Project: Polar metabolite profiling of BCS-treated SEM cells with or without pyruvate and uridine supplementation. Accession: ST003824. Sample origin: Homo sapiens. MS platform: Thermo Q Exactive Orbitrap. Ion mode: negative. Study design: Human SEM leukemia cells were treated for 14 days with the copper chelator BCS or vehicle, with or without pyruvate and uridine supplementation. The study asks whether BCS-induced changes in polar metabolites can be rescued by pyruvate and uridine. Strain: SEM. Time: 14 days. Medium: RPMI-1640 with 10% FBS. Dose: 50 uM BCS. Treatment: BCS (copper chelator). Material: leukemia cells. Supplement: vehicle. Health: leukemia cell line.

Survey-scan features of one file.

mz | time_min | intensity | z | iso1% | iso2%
261.205 | 5.50 | 2.3e6 | - | - | -
155.992 | 5.51 | 9.6e6 | - | - | -
308.990 | 5.51 | 5.8e6 | - | - | -
309.984 | 5.51 | 5.2e6 | - | - | -
277.995 | 5.51 | 4.6e6 | - | - | -
257.945 | 5.52 | 2.8e6 | - | - | -
395.925 | 5.52 | 2.2e6 | - | - | -
197.986 | 5.53 | 1.3e8 | - | - | -
185.969 | 5.53 | 4.3e6 | - | - | -
106.996 | 5.53 | 3.4e6 | - | - | -
153.988 | 5.53 | 2.1e6 | - | - | -
234.985 | 5.53 | 2.0e6 | - | - | -
228.008 | 5.53 | 1.9e6 | - | - | -
394.896 | 5.55 | 4.6e6 | - | - | -
794.939 | 5.55 | 1.0e7 | - | - | -
87.883 | 5.55 | 5.0e6 | - | - | -
201.001 | 5.55 | 2.6e6 | - | - | -
276.987 | 5.57 | 1.4e7 | - | - | -
307.988 | 5.58 | 4.8e7 | - | - | -
139.989 | 5.58 | 1.9e7 | - | - | -
200.017 | 5.58 | 1.7e7 | 1 | 22 | -
171.987 | 5.58 | 7.3e6 | - | - | -
87.996 | 5.58 | 6.4e6 | - | - | -
206.990 | 5.58 | 2.1e6 | - | - | -
197.977 | 5.58 | 2.0e6 | - | - | -
111.994 | 5.58 | 1.7e6 | - | - | -
259.963 | 5.58 | 1.6e6 | - | - | -
189.991 | 5.58 | 1.6e6 | - | - | -
154.996 | 5.58 | 1.4e6 | - | - | -
274.980 | 5.60 | 6.5e6 | - | - | -
395.914 | 5.60 | 2.2e6 | - | - | -
306.949 | 5.60 | 1.9e6 | - | - | -
245.981 | 5.60 | 8.3e6 | 1 | 15 | -
217.986 | 5.60 | 5.8e6 | - | - | -
259.970 | 5.60 | 2.9e6 | - | - | -
396.960 | 5.62 | 1.9e8 | 1 | 16 | 3
257.959 | 5.62 | 6.0e6 | - | - | -
307.022 | 5.62 | 1.9e6 | - | - | -
278.983 | 5.62 | 1.8e6 | - | - | -
790.941 | 5.63 | 4.2e8 | 1 | 34 | 23
395.967 | 5.63 | 4.1e8 | - | - | -
153.997 | 5.63 | 1.9e8 | 1 | 7 | -
87.885 | 5.63 | 2.1e7 | - | - | -
394.944 | 5.63 | 2.0e7 | - | - | -
151.981 | 5.63 | 7.3e6 | - | - | -
98.743 | 5.63 | 4.9e6 | - | - | -
301.011 | 5.63 | 2.9e6 | - | - | -
152.984 | 5.63 | 2.1e6 | - | - | -
152.985 | 5.63 | 1.8e6 | - | - | -
138.020 | 5.65 | 2.8e7 | - | - | -
123.999 | 5.65 | 4.3e6 | - | - | -
261.995 | 5.65 | 4.2e6 | - | - | -
123.994 | 5.65 | 3.3e6 | - | - | -
795.940 | 5.65 | 3.2e6 | - | - | -
395.020 | 5.67 | 9.7e6 | - | - | -
153.992 | 5.68 | 1.3e7 | - | - | -
258.089 | 5.68 | 4.7e6 | - | - | -
305.970 | 5.68 | 3.7e6 | - | - | -
112.987 | 5.68 | 1.8e6 | - | - | -
78.905 | 5.68 | 1.5e6 | - | - | -
94.996 | 5.70 | 3.2e6 | - | - | -
257.865 | 5.70 | 1.9e6 | - | - | -
229.016 | 5.72 | 3.3e6 | - | - | -
257.874 | 5.72 | 3.1e6 | - | - | -
108.003 | 5.72 | 1.9e6 | - | - | -
202.987 | 5.72 | 1.7e6 | - | - | -
269.039 | 5.75 | 4.0e6 | - | - | -
395.166 | 5.75 | 2.1e6 | - | - | -
760.969 | 5.75 | 1.4e6 | - | - | -
228.012 | 5.77 | 2.4e7 | - | - | -
395.035 | 5.77 | 2.3e6 | - | - | -
272.002 | 5.77 | 8.1e6 | 1 | 12 | 11
758.970 | 5.77 | 7.3e6 | - | - | -
198.014 | 5.77 | 5.8e6 | 1 | 13 | -
380.986 | 5.80 | 1.9e6 | - | - | -
181.992 | 5.82 | 7.8e6 | - | - | -
138.002 | 5.82 | 4.2e6 | - | - | -
94.980 | 5.82 | 2.6e6 | - | - | -
80.965 | 5.82 | 2.6e6 | - | - | -
367.006 | 5.82 | 1.4e6 | 1 | 20 | -
89.024 | 5.85 | 1.7e7 | 1 | 3 | -
219.175 | 5.90 | 2.1e6 | 1 | 15 | -
91.022 | 5.90 | 1.8e6 | - | - | -
167.004 | 5.92 | 4.4e6 | - | - | -
111.009 | 5.92 | 2.8e6 | - | - | -
147.030 | 5.92 | 2.3e6 | - | - | -
255.233 | 5.92 | 2.1e6 | - | - | -
99.009 | 5.95 | 2.7e6 | - | - | -
112.988 | 5.95 | 2.5e6 | - | - | -
111.009 | 5.99 | 3.9e6 | - | - | -
89.024 | 6.02 | 8.6e6 | - | - | -
85.029 | 6.02 | 2.5e6 | 1 | 5 | -
391.033 | 6.04 | 5.6e6 | - | - | -
759.973 | 6.04 | 2.2e6 | - | - | -
145.014 | 6.07 | 2.0e6 | - | - | -
347.026 | 6.09 | 2.3e6 | - | - | -
129.019 | 6.09 | 2.0e7 | 1 | 6 | 1
130.087 | 6.09 | 5.6e6 | - | - | -
190.036 | 6.09 | 3.7e6 | - | - | -
137.104 | 6.09 | 2.8e6 | - | - | -
191.020 | 6.12 | 1.2e7 | - | - | -
173.009 | 6.12 | 9.6e6 | 1 | 8 | -
142.998 | 6.12 | 5.8e6 | 1 | 6 | -
112.988 | 6.12 | 3.7e6 | - | - | -
537.008 | 6.12 | 2.1e6 | 1 | 28 | 7
102.019 | 6.12 | 1.8e6 | - | - | -
409.043 | 6.12 | 1.7e6 | 1 | 11 | 5
89.024 | 6.14 | 9.0e6 | - | - | -
147.030 | 6.14 | 5.1e6 | 1 | 5 | -
99.009 | 6.14 | 5.0e6 | - | - | -
85.029 | 6.14 | 2.6e6 | - | - | -
102.019 | 6.19 | 1.4e6 | - | - | -
233.030 | 6.24 | 5.2e6 | - | - | -
555.021 | 6.29 | 3.9e6 | - | - | -
277.008 | 6.29 | 1.4e6 | - | - | -
89.024 | 6.32 | 8.9e6 | - | - | -
362.993 | 6.44 | 3.8e7 | 1 | 15 | -
275.013 | 6.44 | 3.5e7 | 1 | 13 | -
335.016 | 6.44 | 1.3e7 | - | - | -
726.996 | 6.44 | 8.0e6 | 1 | 33 | 15
245.015 | 6.44 | 3.5e6 | - | - | -
336.020 | 6.49 | 2.0e6 | 1 | 11 | 11
394.965 | 6.63 | 1.7e8 | 1 | 18 | 10
257.981 | 6.63 | 1.8e7 | 1 | 15 | 13
306.985 | 6.63 | 1.6e7 | 1 | 15 | 8
260.992 | 6.63 | 1.6e6 | - | - | -
790.942 | 6.64 | 7.0e6 | 1 | 32 | 23
351.011 | 6.71 | 2.9e6 | - | - | -
394.965 | 6.81 | 9.2e7 | 1 | 17 | 8
257.981 | 6.81 | 1.1e7 | 1 | 14 | 13
306.985 | 6.81 | 8.4e6 | 1 | 12 | 9
790.941 | 6.81 | 4.6e6 | 1 | 33 | 21
138.986 | 6.81 | 1.5e6 | - | - | -
257.981 | 6.91 | 3.5e6 | 1 | 14 | 15
99.009 | 6.99 | 1.5e6 | - | - | -
394.965 | 7.01 | 4.2e7 | 1 | 17 | 9
306.985 | 7.01 | 4.0e6 | 1 | 12 | 8
257.981 | 7.02 | 3.3e6 | 1 | 13 | 15
790.941 | 7.02 | 2.0e6 | - | - | -
394.964 | 7.12 | 7.5e7 | 1 | 18 | 8
306.985 | 7.12 | 7.1e6 | 1 | 12 | 8
257.981 | 7.12 | 6.9e6 | 1 | 13 | 15
790.941 | 7.12 | 3.9e6 | - | - | -
366.986 | 7.19 | 9.1e6 | - | - | -
128.035 | 7.20 | 2.5e7 | 1 | 5 | 1
157.025 | 7.20 | 3.1e6 | 1 | 6 | -
146.046 | 7.20 | 2.1e6 | 1 | 6 | -
113.035 | 7.20 | 1.7e6 | - | - | -
119.035 | 7.20 | 1.4e6 | - | - | -
364.991 | 7.22 | 1.1e8 | 1 | 17 | 1
165.996 | 7.22 | 2.3e6 | 1 | 7 | 5
367.989 | 7.22 | 1.6e6 | 1 | 9 | -
321.001 | 7.24 | 2.7e6 | 1 | 15 | 10
394.965 | 7.24 | 6.6e7 | 1 | 16 | 8
257.981 | 7.24 | 1.1e7 | 1 | 13 | 12
306.985 | 7.24 | 6.2e6 | 1 | 13 | 10
790.941 | 7.24 | 2.2e6 | - | - | -
230.010 | 7.24 | 1.8e6 | 1 | 13 | 7
122.085 | 7.24 | 1.6e6 | - | - | -
123.999 | 7.24 | 1.5e6 | 1 | 6 | -
274.000 | 7.26 | 5.7e6 | 1 | 13 | 11
138.020 | 7.27 | 4.8e6 | - | - | -
116.071 | 7.27 | 2.0e6 | 1 | 6 | -
391.032 | 7.29 | 1.1e7 | 1 | 13 | 4
383.047 | 7.29 | 6.9e6 | 1 | 14 | 4
390.036 | 7.29 | 2.9e6 | - | - | -
191.020 | 7.29 | 2.8e7 | 1 | 7 | 1
129.019 | 7.29 | 1.8e7 | 1 | 6 | 1
333.019 | 7.29 | 6.7e6 | 1 | 15 | -
289.029 | 7.31 | 2.9e6 | 1 | 16 | 5
394.965 | 7.34 | 6.8e7 | 1 | 17 | 8
257.981 | 7.34 | 1.6e7 | 1 | 13 | 15
306.985 | 7.34 | 7.4e6 | 1 | 12 | 8
181.992 | 7.34 | 2.6e6 | 1 | 8 | -
790.941 | 7.34 | 2.2e6 | - | - | -
138.986 | 7.34 | 2.0e6 | - | - | -
114.056 | 7.37 | 6.6e6 | 1 | 6 | -
91.022 | 7.39 | 1.7e6 | - | - | -
261.061 | 7.42 | 4.0e6 | 1 | 11 | 2
167.004 | 7.44 | 2.4e6 | - | - | -
394.965 | 7.47 | 6.4e7 | 1 | 16 | 8
257.981 | 7.47 | 1.6e7 | 1 | 12 | 10
306.985 | 7.47 | 5.8e6 | 1 | 11 | 8
152.989 | 7.47 | 2.8e6 | 1 | 2 | 3
790.941 | 7.47 | 2.5e6 | - | - | -
138.986 | 7.47 | 2.3e6 | - | - | -
169.992 | 7.47 | 2.1e6 | - | - | -
89.024 | 7.47 | 1.7e6 | 1 | 4 | -
229.986 | 7.47 | 1.5e6 | 1 | 10 | 8
105.019 | 7.49 | 2.0e6 | 1 | 3 | -
190.094 | 7.57 | 2.8e6 | - | - | -
180.067 | 7.57 | 2.0e6 | 1 | 10 | -
257.981 | 7.59 | 5.6e6 | - | - | -
219.175 | 7.59 | 2.0e6 | - | - | -
91.022 | 7.59 | 1.6e6 | - | - | -
394.965 | 7.64 | 4.5e7 | 1 | 17 | 9
257.981 | 7.64 | 6.4e6 | 1 | 12 | 14
306.985 | 7.64 | 4.6e6 | 1 | 12 | 7
364.991 | 7.64 | 2.3e6 | - | - | -
790.941 | 7.64 | 1.7e6 | - | - | -
94.980 | 7.74 | 3.0e6 | - | - | -
257.981 | 7.74 | 2.3e6 | - | - | -
394.965 | 7.79 | 7.3e7 | 1 | 17 | 8
257.981 | 7.79 | 1.9e7 | 1 | 13 | 13
306.985 | 7.79 | 8.0e6 | 1 | 12 | 8
138.986 | 7.79 | 2.7e6 | - | - | -
364.991 | 7.79 | 2.6e6 | 1 | 32 | -
169.992 | 7.79 | 1.8e6 | - | - | -
229.986 | 7.79 | 1.5e6 | - | - | -
91.022 | 7.82 | 1.6e6 | - | - | -
394.965 | 7.90 | 3.1e7 | 1 | 16 | 8
257.981 | 7.90 | 4.2e6 | 1 | 12 | 13
306.985 | 7.90 | 2.9e6 | 1 | 14 | 9
130.014 | 7.97 | 2.6e6 | 1 | 5 | -
94.980 | 8.00 | 2.9e6 | - | - | -
363.037 | 8.02 | 3.0e6 | 1 | 13 | -
381.048 | 8.02 | 1.8e6 | 1 | 12 | -
103.003 | 8.10 | 1.2e7 | - | - | -
99.009 | 8.10 | 2.5e6 | - | - | -
257.981 | 8.10 | 1.5e6 | - | - | -
335.022 | 8.12 | 1.6e6 | - | - | -
355.052 | 8.17 | 5.5e6 | 1 | 13 | 3
335.042 | 8.17 | 2.4e7 | 1 | 11 | 2
334.046 | 8.17 | 6.2e6 | - | - | -
337.058 | 8.17 | 5.2e6 | 1 | 11 | -
163.025 | 8.20 | 7.9e7 | 1 | 6 | 1
99.009 | 8.20 | 3.0e6 | - | - | -
165.040 | 8.22 | 2.2e7 | 1 | 5 | 1
307.048 | 8.22 | 2.2e7 | 1 | 10 | 2
306.051 | 8.22 | 5.5e6 | - | - | -
327.057 | 8.22 | 4.3e6 | 1 | 10 | 5
279.053 | 8.24 | 2.5e7 | 1 | 9 | 2
309.063 | 8.24 | 4.7e6 | 1 | 11 | 3
135.030 | 8.25 | 8.1e7 | 1 | 4 | 1
394.965 | 8.25 | 1.6e7 | 1 | 16 | -
278.056 | 8.25 | 6.4e6 | - | - | -
96.970 | 8.25 | 4.5e6 | - | - | -
226.996 | 8.30 | 4.2e7 | 1 | 7 | 35
142.999 | 8.30 | 1.4e7 | 1 | 5 | -
173.009 | 8.30 | 1.0e7 | 1 | 6 | 1
245.043 | 8.30 | 6.9e6 | 1 | 5 | 2
208.986 | 8.30 | 6.3e6 | 1 | 6 | 31
320.998 | 8.30 | 5.4e6 | 1 | 7 | 9
111.009 | 8.30 | 2.3e6 | 1 | 6 | -
316.991 | 8.30 | 2.3e6 | 1 | 9 | 10
226.012 | 8.30 | 2.2e6 | - | - | -
394.965 | 8.32 | 1.7e7 | 1 | 17 | 9
306.986 | 8.32 | 1.5e6 | - | - | -
99.009 | 8.32 | 5.0e6 | 1 | 5 | -
309.046 | 8.32 | 1.4e6 | 1 | 11 | -
87.009 | 8.35 | 3.9e6 | 1 | 4 | -
71.014 | 8.35 | 2.3e6 | - | - | -
144.006 | 8.35 | 1.4e6 | - | - | -
145.014 | 8.37 | 3.9e8 | 1 | 6 | 1
115.003 | 8.37 | 9.9e6 | 1 | 4 | -
214.996 | 8.37 | 4.0e6 | 1 | 5 | 36
180.991 | 8.37 | 3.7e6 | - | - | -
174.041 | 8.37 | 2.8e6 | 1 | 7 | -
161.009 | 8.37 | 2.6e6 | - | - | -
98.967 | 8.37 | 2.2e6 | - | - | -
291.035 | 8.39 | 3.6e6 | 1 | 14 | 4
337.041 | 8.39 | 2.3e6 | 1 | 12 | 4
190.036 | 8.40 | 7.3e6 | 1 | 8 | -
96.970 | 8.42 | 5.2e6 | - | - | -
391.032 | 8.44 | 3.6e6 | 1 | 14 | 4
111.009 | 8.55 | 1.6e6 | - | - | -
94.980 | 8.57 | 3.1e6 | - | - | -
139.984 | 8.57 | 1.7e6 | - | - | -
111.009 | 8.63 | 1.7e6 | - | - | -
394.965 | 8.70 | 1.3e7 | 1 | 15 | 8
111.009 | 8.70 | 1.7e6 | - | - | -
195.051 | 8.73 | 3.8e6 | 1 | 7 | -
89.024 | 8.73 | 1.5e6 | - | - | -
91.022 | 8.75 | 1.6e6 | - | - | -
339.074 | 8.77 | 5.9e6 | 1 | 10 | 3
338.078 | 8.77 | 1.4e6 | - | - | -
165.040 | 8.78 | 2.5e7 | 1 | 6 | 1
365.053 | 8.78 | 2.8e6 | 1 | 13 | -
168.012 | 8.80 | 6.6e6 | 1 | 7 | 5
94.980 | 8.80 | 3.7e6 | - | - | -
130.051 | 8.83 | 2.4e6 | 1 | 5 | -
383.047 | 8.88 | 2.1e6 | 1 | 13 | 3
101.024 | 8.88 | 2.1e6 | 1 | 4 | -
395.968 | 8.92 | 1.5e6 | - | - | -
367.052 | 8.93 | 9.2e6 | 1 | 14 | 3
119.035 | 8.93 | 1.5e6 | - | - | -
375.038 | 8.94 | 3.7e6 | 1 | 13 | 3
393.048 | 8.94 | 1.8e6 | 1 | 12 | -
406.008 | 8.97 | 2.8e6 | 1 | 20 | -
189.004 | 8.97 | 1.6e6 | - | - | -
358.046 | 9.00 | 7.7e6 | - | - | -
86.000 | 9.00 | 1.8e6 | - | - | -
229.976 | 9.00 | 1.8e6 | - | - | -
353.992 | 9.00 | 1.4e6 | 1 | 8 | -
124.007 | 9.02 | 1.7e7 | - | - | -
175.015 | 9.02 | 1.4e7 | - | - | -
300.039 | 9.02 | 7.8e6 | 1 | 8 | -
175.011 | 9.02 | 3.1e6 | - | - | -
174.017 | 9.05 | 6.4e6 | - | - | -
175.018 | 9.07 | 2.3e7 | - | - | -
87.009 | 9.07 | 1.8e7 | - | - | -
71.014 | 9.07 | 3.4e6 | - | - | -
178.032 | 9.07 | 3.0e6 | - | - | -
86.000 | 9.10 | 2.6e6 | - | - | -
175.025 | 9.12 | 3.4e9 | 1 | 7 | -
351.057 | 9.12 | 9.3e7 | 1 | 13 | 3
115.003 | 9.12 | 8.1e7 | 1 | 5 | -
375.002 | 9.12 | 2.3e6 | - | - | -
253.002 | 9.12 | 1.5e6 | - | - | -
83.014 | 9.15 | 1.5e6 | - | - | -
112.988 | 9.17 | 2.1e6 | - | - | -
175.037 | 9.20 | 5.5e6 | - | - | -
71.014 | 9.20 | 3.7e6 | - | - | -
99.009 | 9.20 | 2.9e6 | - | - | -
177.028 | 9.22 | 4.0e7 | - | - | -
175.050 | 9.22 | 2.1e6 | - | - | -
175.011 | 9.24 | 5.0e6 | - | - | -
145.062 | 9.24 | 2.5e6 | - | - | -
85.029 | 9.24 | 2.2e6 | - | - | -
175.032 | 9.27 | 2.4e7 | 1 | 7 | -
331.072 | 9.29 | 5.4e6 | - | - | -
87.009 | 9.29 | 1.8e7 | - | - | -
174.963 | 9.29 | 8.4e6 | - | - | -
127.004 | 9.29 | 6.8e6 | - | - | -
113.024 | 9.29 | 5.4e6 | - | - | -
373.039 | 9.29 | 5.2e6 | - | - | -
111.008 | 9.29 | 3.2e6 | - | - | -
838.140 | 9.29 | 2.2e6 | - | - | -
394.965 | 9.36 | 2.3e7 | 1 | 17 | 10
306.985 | 9.36 | 2.0e6 | 1 | 14 | -
174.965 | 9.37 | 3.6e6 | - | - | -
174.959 | 9.37 | 2.1e6 | - | - | -
175.033 | 9.39 | 1.4e7 | - | - | -
359.042 | 9.44 | 3.1e7 | 1 | 14 | 3
406.008 | 9.44 | 7.0e6 | 1 | 12 | 4
135.030 | 9.44 | 6.0e6 | - | - | -
229.976 | 9.44 | 3.0e6 | 1 | 8 | 6
374.041 | 9.44 | 1.4e6 | - | - | -
573.031 | 9.46 | 1.4e6 | 1 | 23 | 8
394.965 | 9.47 | 3.2e7 | 1 | 14 | 8
257.981 | 9.47 | 3.3e6 | 1 | 9 | 17
306.985 | 9.47 | 2.8e6 | - | - | -
182.009 | 9.47 | 2.3e6 | - | - | -
391.032 | 9.48 | 1.6e6 | - | - | -
375.037 | 9.49 | 4.3e6 | 1 | 17 | 5
385.062 | 9.49 | 3.7e6 | - | - | -
393.048 | 9.49 | 2.5e6 | 1 | 13 | 4
138.020 | 9.52 | 3.7e6 | - | - | -
91.022 | 9.52 | 1.8e6 | - | - | -
99.009 | 9.64 | 1.4e6 | - | - | -
146.046 | 9.66 | 7.8e7 | 1 | 5 | 1
128.035 | 9.66 | 1.0e7 | 1 | 5 | -
277.943 | 9.66 | 2.9e6 | 1 | 6 | 9
87.009 | 9.66 | 2.5e6 | - | - | -
152.060 | 9.66 | 1.8e6 | - | - | -
102.056 | 9.66 | 1.5e6 | 1 | 4 | -
214.048 | 9.69 | 1.8e6 | 1 | 5 | -
174.041 | 9.76 | 7.2e6 | 1 | 5 | -
96.969 | 9.76 | 4.6e6 | - | - | -
154.027 | 9.79 | 1.5e6 | - | - | -
96.969 | 9.84 | 4.9e6 | - | - | -
182.059 | 9.84 | 4.2e6 | 1 | 5 | -
244.059 | 9.84 | 2.6e6 | - | - | -
137.041 | 9.84 | 1.4e6 | - | - | -
87.009 | 9.89 | 2.7e6 | - | - | -
75.009 | 9.89 | 1.6e6 | - | - | -
111.009 | 9.91 | 2.5e6 | - | - | -
91.022 | 9.91 | 1.8e6 | - | - | -
304.061 | 9.96 | 1.0e7 | 1 | 10 | 4
87.009 | 9.96 | 4.2e6 | - | - | -
503.054 | 9.98 | 2.7e7 | 1 | 21 | 10
506.057 | 9.98 | 3.8e6 | - | - | -
91.022 | 9.99 | 1.7e6 | - | - | -
101.024 | 9.99 | 1.6e6 | - | - | -
171.006 | 10.01 | 2.0e7 | 1 | 4 | -
343.020 | 10.01 | 1.4e6 | 1 | 7 | 3
363.033 | 10.04 | 4.0e6 | 1 | 9 | -
381.044 | 10.05 | 2.3e6 | 1 | 12 | -
94.980 | 10.06 | 3.4e6 | - | - | -
87.009 | 10.09 | 8.4e6 | - | - | -
147.030 | 10.16 | 4.3e7 | 1 | 6 | 1
191.020 | 10.16 | 3.7e7 | 1 | 7 | 1
129.019 | 10.16 | 2.6e7 | - | - | -
209.030 | 10.16 | 1.4e7 | 1 | 7 | -
401.057 | 10.16 | 5.9e6 | 1 | 12 | 4
419.068 | 10.16 | 4.2e6 | 1 | 15 | 5
165.040 | 10.16 | 3.6e6 | - | - | -
383.047 | 10.16 | 3.6e6 | 1 | 13 | 3
99.009 | 10.16 | 3.2e6 | 1 | 4 | -
101.024 | 10.16 | 2.4e6 | - | - | -
409.043 | 10.18 | 1.4e7 | 1 | 14 | 3
427.053 | 10.18 | 1.2e7 | 1 | 14 | 5
391.032 | 10.18 | 4.7e6 | 1 | 14 | 3
426.057 | 10.18 | 3.1e6 | - | - | -
365.053 | 10.18 | 2.2e6 | 1 | 12 | -
347.043 | 10.18 | 1.7e6 | 1 | 11 | 3
117.019 | 10.18 | 7.8e6 | 1 | 4 | -
426.022 | 10.18 | 7.1e6 | 1 | 9 | 3
111.009 | 10.18 | 4.6e6 | 1 | 6 | -
408.047 | 10.18 | 3.7e6 | - | - | -
